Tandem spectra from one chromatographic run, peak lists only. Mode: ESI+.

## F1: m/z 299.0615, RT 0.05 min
52.986,15 73.048,22 222.230,36 268.997,37 285.028,100 299.062,88

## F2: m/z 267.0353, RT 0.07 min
53.067,11 59.016,11 73.048,90 91.058,100 229.000,46 252.983,37 265.020,16 267.033,24

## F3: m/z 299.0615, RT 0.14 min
73.048,15 75.066,13 91.058,26 116.838,12 163.933,15 165.176,13 221.765,26 268.996,40 283.027,17 285.027,100 299.063,73

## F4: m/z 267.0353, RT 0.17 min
73.048,81 91.058,100 172.193,9 222.877,13 222.897,14 227.022,9 229.001,29 252.983,21 265.020,17 267.033,17

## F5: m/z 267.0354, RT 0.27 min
67.047,8 73.047,100 91.058,92 180.138,8 211.025,10 227.022,12 229.001,35 252.983,34 267.033,15

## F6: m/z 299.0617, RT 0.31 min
61.963,3 73.048,4 84.961,3 91.057,4 104.894,3 131.930,6 135.937,3 149.940,12 167.066,3 219.877,10 247.844,4 266.997,6 281.051,7 283.030,18 295.112,3 299.062,100

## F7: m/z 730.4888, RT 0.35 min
74.097,100 147.185,14 175.063,2 183.162,82 185.159,16 248.905,2 266.092,2 283.161,2 292.226,4 316.966,2 403.290,3

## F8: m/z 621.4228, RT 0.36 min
57.070,2 74.097,100 147.186,10 180.874,2 183.162,51 185.160,11 223.176,4

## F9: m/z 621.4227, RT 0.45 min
74.097,100 93.069,3 147.185,9 183.162,53 185.159,10 439.135,3 487.555,4

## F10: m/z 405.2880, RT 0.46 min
71.049,5 74.097,100 183.163,6 185.159,6 219.821,11 219.845,11 293.319,6 303.313,7

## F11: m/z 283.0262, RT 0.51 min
158.066,2 186.061,4 187.063,4 190.988,13 191.990,5 200.973,10 218.984,100 219.985,19 232.015,19 242.000,2 259.964,6 260.011,13 262.961,2 268.978,3

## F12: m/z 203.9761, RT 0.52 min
101.976,2 119.987,5 136.996,4 137.997,14 147.982,4 156.008,6 157.967,3 164.991,5 165.992,27 175.977,9 180.959,4 185.961,2 186.061,3 191.990,5 192.987,8 193.987,100 203.972,11

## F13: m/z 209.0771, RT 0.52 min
84.960,2 140.056,6 158.066,49 162.994,22 168.050,7 176.077,33 180.960,5 186.011,3 186.061,100 204.072,26 209.078,3

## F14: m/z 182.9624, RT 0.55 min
68.983,2 86.993,2 98.978,6 105.004,2 113.964,2 116.989,17 126.973,4 134.999,56 144.983,12 153.009,36 154.967,2 160.082,3 162.994,100 172.978,10

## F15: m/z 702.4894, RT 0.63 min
80.948,100 82.945,33 96.922,8 98.920,4 138.907,5 140.903,3 196.865,6 198.862,8 220.021,3 232.830,3 234.826,4 254.823,4 256.821,7 258.818,3 290.787,7 292.785,21 294.782,18 350.744,8 352.740,9 354.736,3 408.700,3 410.699,5

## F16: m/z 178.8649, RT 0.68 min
80.948,79 82.945,100 133.035,5 144.901,2 151.045,4 156.008,4 156.051,8 164.040,3 174.061,2

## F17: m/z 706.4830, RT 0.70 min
80.948,100 82.946,60 96.922,10 98.919,9 113.842,6 140.903,9 180.894,9 196.866,9 198.862,10 225.128,5 238.852,7 256.820,9 292.784,8 294.782,24 296.777,10 303.323,12 310.792,6 354.737,8

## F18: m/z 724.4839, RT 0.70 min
80.948,100 82.945,35 96.922,20 98.920,9 138.907,9 140.904,10 196.865,21 198.862,24 254.825,16 256.820,39 258.817,19 279.028,6 314.777,9 372.451,5

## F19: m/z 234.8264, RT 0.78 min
57.071,6 72.938,8 80.948,100 82.014,3 82.945,29 100.025,4 113.964,73 131.974,49 136.002,3 179.107,5 197.993,4 199.035,3 211.932,6 211.954,7

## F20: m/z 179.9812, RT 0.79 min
82.014,31 100.025,100 118.035,51 156.966,2 157.018,2 174.976,5 179.981,32

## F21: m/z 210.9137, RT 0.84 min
89.964,18 107.951,14 112.967,23 130.967,29 137.108,13 148.977,100 152.070,23 152.107,15 193.061,23 193.098,56 207.008,18

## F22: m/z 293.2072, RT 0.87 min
52.906,13 70.066,11 74.097,100 80.948,57 82.946,16 149.131,11 160.133,22 164.920,99 170.080,16 176.108,20 190.988,23 221.132,26 221.158,25 264.871,22 282.882,16 287.888,13

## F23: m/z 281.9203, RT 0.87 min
64.016,100 74.097,17 221.837,28 264.160,20 276.898,16

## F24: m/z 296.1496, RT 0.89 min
68.893,3 74.097,16 80.949,3 104.028,4 160.892,4 190.086,4 190.988,3 192.987,15 206.119,4 218.869,4 224.150,4 224.173,3 244.948,4 268.133,3 278.175,4 296.147,100

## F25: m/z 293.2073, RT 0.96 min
57.071,14 74.097,100 80.948,34 82.945,11 164.920,50 190.988,10 205.066,8 222.838,11 222.859,14 249.125,11 264.872,19 275.104,12 275.139,17

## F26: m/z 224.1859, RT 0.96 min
74.097,36 102.948,8 114.948,7 128.020,7 132.958,7 136.075,7 137.964,15 153.959,11 155.975,100 156.983,33 159.946,9 164.107,12 164.921,52 174.992,9 177.956,82 178.086,20 200.923,11 200.972,47 206.081,23 206.100,8 206.119,13 218.933,10

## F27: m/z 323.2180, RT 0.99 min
57.071,12 74.097,100 80.949,8 126.055,6 169.835,6 180.894,11 221.025,18 259.108,7 277.119,9 278.100,6 287.103,6 305.113,21

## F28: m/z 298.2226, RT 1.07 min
57.071,11 74.097,100 102.034,4 103.912,5 191.074,5 193.093,4 215.101,5 245.008,5 274.899,8 280.157,8 281.112,5

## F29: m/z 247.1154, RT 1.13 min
98.060,3 127.070,3 140.872,3 200.923,10 202.087,4 218.933,7 219.993,13 247.113,100

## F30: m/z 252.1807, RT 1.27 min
57.071,11 74.097,100 104.108,9 136.112,4 148.977,6 153.064,4 164.071,5 178.086,6 192.103,5 206.083,4 206.117,8 211.903,4 222.850,8 234.112,75

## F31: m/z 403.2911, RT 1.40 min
57.071,5 74.097,100 87.935,4 222.848,11 222.871,6 227.102,5

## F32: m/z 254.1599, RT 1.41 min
61.065,34 128.019,53 137.007,38 147.812,33 163.097,34 164.106,34 166.086,36 194.081,49 208.097,47 230.902,39 236.092,100 236.165,74 248.912,80

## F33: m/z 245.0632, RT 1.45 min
65.955,5 74.097,12 86.096,4 114.091,7 123.068,6 171.080,5 199.110,8 245.062,100

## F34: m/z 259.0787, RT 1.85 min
71.084,3 74.097,2 171.117,3 185.061,4 213.091,4 241.137,3 259.079,100

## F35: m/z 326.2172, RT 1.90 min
57.071,6 61.036,4 74.097,100 136.077,9 176.094,7 190.086,4 192.102,4 214.143,8 216.101,5 237.070,6 255.079,5 262.110,5 271.889,5 280.121,5 291.100,4 308.113,12 308.186,5

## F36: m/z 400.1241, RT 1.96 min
57.071,7 58.929,5 74.097,100 210.055,14 220.193,11 220.217,10 267.155,6 279.759,5 285.165,14 287.121,8 287.164,7 303.318,5 305.130,43

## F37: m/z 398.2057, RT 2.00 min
57.070,7 74.097,73 159.081,6 190.050,6 208.058,32 267.156,30 285.121,19 285.165,49 303.093,6 303.132,100 314.254,5

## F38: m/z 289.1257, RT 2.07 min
72.938,4 74.097,5 77.905,5 83.908,5 83.988,5 111.059,4 117.071,5 153.974,5 171.079,7 173.096,6 183.134,5 197.096,6 225.122,5 227.126,23 229.104,11 243.172,5 271.140,6 289.122,100

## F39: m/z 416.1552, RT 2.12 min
57.070,12 74.097,100 75.882,5 201.092,5 285.077,4

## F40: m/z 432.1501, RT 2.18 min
57.071,11 74.097,100 122.949,5 151.095,5

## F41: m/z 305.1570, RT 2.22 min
85.111,3 134.962,3 136.181,3 143.085,3 149.941,4 157.101,3 171.080,5 185.096,6 188.105,4 199.074,3 203.107,4 216.749,3 273.123,6 287.100,5 287.137,6 305.154,100

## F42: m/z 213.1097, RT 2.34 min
88.076,8 89.912,4 111.043,5 135.043,5 157.101,7 167.070,4 168.103,4 177.031,8 185.096,6 190.016,6 195.040,4 213.110,100

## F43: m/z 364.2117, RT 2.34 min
74.097,47 303.330,7 317.045,7 318.098,7 332.185,11 346.132,8 364.216,100

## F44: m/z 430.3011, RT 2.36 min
57.070,11 74.097,100 89.908,3 298.232,3

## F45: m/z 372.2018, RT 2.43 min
57.071,10 74.097,100 170.080,5 220.193,3 222.077,4 248.095,6 273.109,4 291.086,4

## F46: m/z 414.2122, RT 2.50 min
57.071,11 73.999,3 74.097,100 143.833,3 218.861,14 279.032,3 303.320,5 311.885,3 333.097,4 354.708,3

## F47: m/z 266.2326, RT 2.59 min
57.071,8 69.034,2 74.097,100 98.061,3 206.082,3 216.103,3 219.274,9 220.097,6 230.120,4 234.112,20 248.092,4 248.129,4 248.164,2

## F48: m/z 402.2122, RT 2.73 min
51.902,3 57.070,13 74.097,100 83.049,3 88.019,3 219.131,11 246.935,3 247.094,4 303.328,4 321.095,4 380.195,3

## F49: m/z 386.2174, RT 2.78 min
57.071,11 74.097,100 94.960,3 122.061,3 215.107,3 217.086,3 218.812,15 259.095,3 287.090,3 303.319,4 305.102,3 333.098,4

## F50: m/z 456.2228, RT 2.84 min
57.071,10 74.097,100 194.823,3 217.978,19 226.755,3 338.244,3 368.374,3 449.859,3

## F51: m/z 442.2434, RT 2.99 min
57.070,10 60.925,2 67.054,2 74.097,100 78.026,2 119.085,2 141.928,3 303.315,3 339.655,2 361.128,3 389.120,3

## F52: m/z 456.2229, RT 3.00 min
57.068,3 57.071,11 74.097,100 76.944,2 95.050,3

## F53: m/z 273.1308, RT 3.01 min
56.948,3 69.070,3 75.899,3 96.956,3 114.092,36 141.959,3 155.085,5 157.100,4 171.079,4 174.993,5 185.096,4 186.120,3 199.076,4 199.111,5 218.868,5 227.023,3 227.107,6 250.070,4 273.132,100

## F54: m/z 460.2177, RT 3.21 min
57.070,11 74.097,100 173.879,3 211.027,3 219.056,11 219.082,5

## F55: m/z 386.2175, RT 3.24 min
57.071,11 59.050,2 61.964,2 74.097,100 75.100,3 89.060,3 103.039,8 138.127,2 173.058,2 185.094,2 259.097,3 262.763,2 333.092,3 333.133,3 351.106,3

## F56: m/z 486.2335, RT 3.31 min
53.390,3 57.071,11 70.737,3 74.097,100 78.548,3 83.822,3 201.651,3 218.352,12 218.379,7 303.320,3

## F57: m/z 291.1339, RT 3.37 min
81.070,6 122.060,7 124.076,100 145.101,12 147.080,5 157.102,7 159.080,6 159.117,8 168.066,8 171.079,7 171.117,7 185.096,7 189.091,7 199.111,6 203.107,12 227.106,7 228.100,7 245.129,88 246.112,11 247.143,9 273.120,10 291.132,53

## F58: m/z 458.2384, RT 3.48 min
57.071,10 74.097,100 90.860,2 125.979,2 218.183,16 285.109,2 293.023,2 303.349,3

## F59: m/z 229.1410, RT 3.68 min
51.937,3 123.104,4 145.065,3 153.885,4 155.085,5 157.101,6 158.855,3 169.102,4 173.095,6 183.117,12 187.112,5 201.053,4 201.091,5 201.127,4 211.111,4 229.142,100

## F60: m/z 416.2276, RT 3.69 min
57.071,7 59.050,3 74.097,100 86.056,2 89.060,9 133.086,3 180.012,2 252.138,2 303.340,2 317.102,3

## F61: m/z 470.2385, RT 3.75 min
55.935,2 57.071,10 74.097,100 155.907,2

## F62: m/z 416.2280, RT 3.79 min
57.071,11 74.097,100 222.020,7 222.045,6

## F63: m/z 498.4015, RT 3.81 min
57.071,10 74.097,100 90.860,4 96.082,5 114.091,13 197.935,3 209.164,16 226.191,6 262.040,3 322.248,14 435.332,22 453.343,35

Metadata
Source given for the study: environmental samples
MS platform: Q Exactive
Sample: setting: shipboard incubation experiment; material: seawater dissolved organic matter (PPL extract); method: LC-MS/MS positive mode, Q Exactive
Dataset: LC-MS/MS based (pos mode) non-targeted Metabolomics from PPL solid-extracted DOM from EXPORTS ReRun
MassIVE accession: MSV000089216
